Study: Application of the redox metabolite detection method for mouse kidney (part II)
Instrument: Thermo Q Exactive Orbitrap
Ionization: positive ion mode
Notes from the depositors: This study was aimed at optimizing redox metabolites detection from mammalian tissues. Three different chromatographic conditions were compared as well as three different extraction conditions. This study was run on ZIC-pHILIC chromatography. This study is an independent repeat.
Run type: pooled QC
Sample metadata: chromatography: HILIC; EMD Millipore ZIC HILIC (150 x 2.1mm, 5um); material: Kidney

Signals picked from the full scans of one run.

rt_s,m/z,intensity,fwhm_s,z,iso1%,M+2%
187,128.953,2.4e5,58,-,-,-
187,235.913,2.4e5,25,-,-,-
187,123.050,1.9e5,9,-,-,-
187,178.986,8.3e4,188,-,-,-
187,173.165,6.4e4,64,-,-,-
187,482.405,6.3e4,56,-,-,-
187,238.180,5.1e4,36,-,-,-
188,155.081,2.8e5,19,-,-,-
188,103.956,2.0e5,61,-,-,-
188,186.149,1.3e5,93,-,-,-
188,253.191,1.0e5,24,-,-,-
188,144.927,1.0e5,46,-,-,-
188,238.020,1.0e5,13,-,-,-
188,304.212,8.3e4,19,-,-,-
188,358.980,8.2e4,58,-,-,-
188,449.367,6.6e4,10,-,-,-
188,193.122,4.9e4,9,-,-,-
188,332.280,4.8e4,40,-,-,-
190,308.953,8.1e4,28,-,-,-
190,123.964,7.9e4,15,-,-,-
190,221.154,6.8e4,172,-,-,-
190,188.129,6.7e4,61,-,-,-
190,417.040,6.5e4,44,-,-,-
190,115.095,5.9e4,182,-,-,-
190,217.191,5.7e4,42,-,-,-
191,123.061,2.5e5,12,-,-,-
191,477.950,1.6e5,19,-,-,-
191,123.048,1.2e5,13,-,-,-
191,123.064,9.4e4,9,-,-,-
191,90.055,7.1e4,10,-,-,-
191,120.089,7.1e4,167,-,-,-
191,229.236,5.6e4,24,-,-,-
191,322.910,5.0e4,10,-,-,-
193,262.165,1.2e5,22,-,-,-
193,80.049,8.0e4,15,-,-,-
193,180.102,6.3e4,117,-,-,-
193,139.075,5.7e4,22,-,-,-
193,223.064,4.7e4,15,-,-,-
193,193.002,4.7e4,33,-,-,-
194,304.300,1.7e5,74,-,-,-
194,79.042,1.2e5,12,-,-,-
194,244.154,1.0e5,37,-,-,-
194,170.118,8.8e4,21,-,-,-
194,131.016,8.0e4,9,-,-,-
194,109.101,5.4e4,30,-,-,-
194,115.123,5.2e4,50,-,-,-
194,360.311,4.9e4,9,-,-,-
194,177.055,4.6e4,10,-,-,-
194,137.096,4.2e4,13,-,-,-
196,206.048,2.0e5,19,-,-,-
196,154.050,1.2e5,15,-,-,-
196,136.039,9.0e4,13,-,-,-
196,178.053,8.5e4,13,-,-,-
196,124.097,7.7e4,12,-,-,-
196,107.070,6.9e4,18,-,-,-
196,464.144,6.7e4,12,-,-,-
196,364.137,6.7e4,58,-,-,-
196,492.455,6.5e4,7,-,-,-
196,229.216,5.7e4,21,-,-,-
196,268.202,5.0e4,13,-,-,-
197,130.086,2.5e5,16,-,-,-
197,178.123,2.2e5,91,-,-,-
197,170.093,1.9e5,13,-,-,-
197,302.196,1.5e5,19,-,-,-
197,203.139,1.1e5,21,-,-,-
197,154.098,6.4e4,16,-,-,-
197,261.121,5.7e4,21,-,-,-
197,128.071,5.0e4,24,-,-,-
197,154.086,4.6e4,10,-,-,-
197,166.108,4.4e4,16,-,-,-
199,146.081,2.1e5,16,-,-,-
199,161.092,1.5e5,16,-,-,-
199,120.066,1.3e5,12,-,-,-
199,251.090,8.3e4,16,-,-,-
199,268.191,5.6e4,48,-,-,-
199,432.238,4.5e4,12,-,-,-
199,268.175,4.5e4,7,-,-,-
200,176.038,1.6e5,19,-,-,-
202,192.087,1.2e5,15,-,-,-
202,238.095,8.7e4,18,-,-,-
202,494.898,6.8e4,7,-,-,-
203,233.092,3.0e5,18,-,-,-
203,472.916,2.8e5,13,1,18,-
203,136.062,1.6e5,22,-,-,-
203,488.890,7.7e4,7,-,-,-
203,340.268,7.2e4,49,-,-,-
203,354.067,5.2e4,7,-,-,-
205,278.150,2.4e5,18,-,-,-
205,188.092,1.5e5,22,-,-,-
205,141.066,7.3e4,13,-,-,-
205,253.180,6.3e4,161,-,-,-
205,394.353,5.5e4,13,-,-,-
205,173.154,4.6e4,16,-,-,-
205,238.200,4.6e4,19,-,-,-
205,684.613,4.4e4,13,-,-,-
205,838.785,4.4e4,12,-,-,-
205,502.041,3.8e4,12,-,-,-
206,269.095,1.1e5,21,-,-,-
206,428.190,1.1e5,21,-,-,-
206,171.186,9.2e4,71,-,-,-
206,906.845,8.1e4,65,1,49,-
206,263.102,6.8e4,18,-,-,-
206,431.385,4.8e4,15,-,-,-
206,204.123,4.5e4,13,-,-,-
206,446.011,4.4e4,10,-,-,-
206,449.367,4.3e4,16,-,-,-
208,928.832,7.3e4,58,-,-,-
208,260.149,4.4e4,21,-,-,-
209,451.265,2.0e5,10,-,-,-
209,448.977,1.6e5,22,-,-,-
209,121.040,1.6e5,18,-,-,-
209,144.066,1.0e5,24,-,-,-
209,868.889,8.2e4,7,-,-,-
209,600.520,5.4e4,34,-,-,-
209,281.149,5.3e4,18,-,-,-
209,314.147,4.3e4,21,-,-,-
210,139.050,2.7e5,19,-,-,-
210,382.207,1.1e5,20,-,-,-
210,116.071,1.1e5,21,-,-,-
210,532.015,1.0e5,10,-,-,-
210,351.170,7.7e4,13,-,-,-
210,456.917,7.2e4,23,-,-,-
210,263.069,6.4e4,9,-,-,-
210,852.801,6.0e4,18,-,-,-
210,402.132,5.8e4,12,-,-,-
210,358.234,5.5e4,19,-,-,-
210,823.758,4.9e4,21,-,-,-
210,733.558,4.8e4,7,-,-,-
210,332.005,4.2e4,13,-,-,-
210,405.300,3.9e4,13,-,-,-
212,300.092,2.6e5,10,-,-,-
212,239.128,3.7e4,19,-,-,-
213,846.906,2.6e5,10,1,35,28
213,852.889,1.0e5,16,-,-,-
213,419.111,4.8e4,10,-,-,-
213,796.738,4.2e4,22,-,-,-
215,239.175,2.6e5,22,-,-,-
215,125.096,1.6e5,21,-,-,-
215,271.074,7.5e4,16,-,-,-
215,747.609,5.8e4,26,-,-,-
215,225.196,5.6e4,27,-,-,-
215,150.058,5.4e4,30,-,-,-
215,147.076,4.8e4,9,-,-,-
215,288.180,4.8e4,19,-,-,-
215,706.539,4.0e4,15,-,-,-
216,272.060,2.0e5,12,-,-,-
216,233.149,1.2e5,32,-,-,-
216,204.033,8.9e4,16,-,-,-
216,229.155,8.3e4,45,-,-,-
216,476.395,7.3e4,62,-,-,-
216,253.118,4.7e4,18,-,-,-
216,151.061,4.0e4,9,-,-,-
216,415.212,4.0e4,16,-,-,-
218,319.139,2.0e5,25,-,-,-
218,214.091,1.4e5,108,-,-,-
218,224.185,6.3e4,26,-,-,-
218,101.071,5.4e4,7,-,-,-
218,787.667,4.6e4,22,-,-,-
218,163.112,4.5e4,6,-,-,-
218,131.118,4.3e4,22,-,-,-
219,231.134,1.3e5,22,-,-,-
219,174.076,4.9e4,19,-,-,-
219,170.118,4.2e4,18,-,-,-
221,195.102,2.0e5,394,-,-,-
221,414.141,7.8e4,23,-,-,-
221,154.061,5.9e4,12,-,-,-
221,266.124,4.2e4,12,-,-,-
222,306.112,1.3e5,20,-,-,-
222,286.103,6.7e4,13,-,-,-
222,464.144,5.3e4,28,-,-,-
222,432.238,4.4e4,15,-,-,-
224,90.548,2.6e5,31,-,-,-
224,459.976,2.0e5,36,-,-,-
224,90.546,2.0e5,32,-,-,-
224,830.906,1.9e5,34,-,-,-
224,160.133,1.6e5,18,-,-,-
224,492.987,1.4e5,25,-,-,-
224,489.398,1.4e5,152,-,-,-
224,167.082,1.3e5,20,-,-,-
224,222.079,1.2e5,20,-,-,-
224,418.009,1.0e5,23,-,-,-
224,90.659,7.4e4,28,-,-,-
224,164.971,6.9e4,26,-,-,-
224,500.043,6.8e4,29,-,-,-
224,168.066,6.0e4,12,-,-,-
224,229.235,5.7e4,28,-,-,-
224,872.769,5.6e4,10,-,-,-
224,229.216,5.6e4,20,-,-,-
224,90.658,5.2e4,23,-,-,-
224,493.980,5.1e4,23,-,-,-
224,342.170,5.1e4,50,-,-,-
225,265.121,3.3e5,28,-,-,-
225,377.146,2.2e5,20,-,-,-
225,475.953,2.2e5,38,-,-,-
225,297.144,1.8e5,32,-,-,-
225,169.061,1.3e5,26,-,-,-
225,142.086,1.3e5,20,-,-,-
225,307.059,1.2e5,20,-,-,-
225,413.780,7.4e4,10,-,-,-
225,664.463,6.1e4,7,-,-,-
